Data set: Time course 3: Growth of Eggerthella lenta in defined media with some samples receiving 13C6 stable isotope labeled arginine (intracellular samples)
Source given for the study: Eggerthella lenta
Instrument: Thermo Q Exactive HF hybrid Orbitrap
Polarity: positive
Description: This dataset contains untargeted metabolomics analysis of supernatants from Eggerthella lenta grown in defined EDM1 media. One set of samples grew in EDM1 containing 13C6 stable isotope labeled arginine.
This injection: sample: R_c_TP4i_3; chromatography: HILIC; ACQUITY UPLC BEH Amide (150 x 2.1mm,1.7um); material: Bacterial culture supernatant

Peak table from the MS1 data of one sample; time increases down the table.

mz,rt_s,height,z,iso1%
70.0653,700,2.4e5,-,-
216.0810,700,1.3e5,-,-
158.0241,701,1.8e5,-,-
140.0821,701,3.7e4,-,-
106.0500,701,3.6e4,-,-
288.1966,701,3.6e4,-,-
214.1459,702,3.9e5,1,12
74.0601,702,3.1e5,-,-
88.0758,702,2.5e5,-,-
159.0262,702,6.7e4,-,-
343.2123,702,4.7e4,-,-
157.1336,702,4.0e4,-,-
143.1180,702,3.8e4,-,-
61.0399,703,2.5e5,-,-
215.1049,704,1.2e5,-,-
214.1260,704,9.8e4,-,-
231.1303,704,7.2e4,-,-
100.1122,705,1.6e5,-,-
628.8853,705,4.1e4,-,-
150.1278,705,4.0e4,-,-
156.1021,705,3.7e4,-,-
214.0306,706,3.6e5,-,-
61.0399,706,2.8e5,-,-
70.0652,706,2.3e5,-,-
196.1803,706,1.5e5,-,-
197.1679,706,7.9e4,-,-
229.2000,706,4.8e4,-,-
86.0601,707,4.1e5,-,-
198.1769,707,2.4e5,-,-
105.9539,707,8.0e4,-,-
159.0266,707,5.6e4,-,-
137.0712,707,3.7e4,-,-
119.1002,707,3.6e4,-,-
60.0446,707,5.4e5,1,4
90.0551,707,5.3e5,-,-
105.0449,707,2.4e5,-,-
84.0809,707,1.8e5,-,-
140.9965,707,7.4e4,-,-
196.1183,707,6.0e4,-,-
218.0844,707,3.8e4,-,-
78.0422,708,6.9e4,-,-
152.1284,708,5.0e4,-,-
230.0856,708,4.6e4,-,-
198.1960,709,6.9e4,-,-
132.1045,709,4.1e4,-,-
60.0446,710,4.7e5,-,-
74.0601,710,3.0e5,-,-
214.0361,710,2.2e5,-,-
214.0331,711,3.7e5,-,-
60.0446,712,4.5e5,-,-
61.0399,712,2.5e5,-,-
198.1815,712,1.6e5,-,-
119.0856,712,6.7e4,-,-
106.0497,712,3.8e4,-,-
213.2075,713,1.3e5,-,-
215.0344,713,5.2e4,-,-
399.2476,713,3.6e4,-,-
70.0653,715,2.3e5,-,-
214.0361,715,1.6e5,-,-
214.0568,715,9.6e4,-,-
196.1530,715,7.2e4,-,-
200.0747,715,6.4e4,-,-
291.9069,715,3.7e4,-,-
90.0551,715,5.5e5,-,-
60.0446,717,4.9e5,-,-
214.3119,717,4.7e4,-,-
228.2321,717,3.6e4,-,-
61.0399,720,2.5e5,-,-
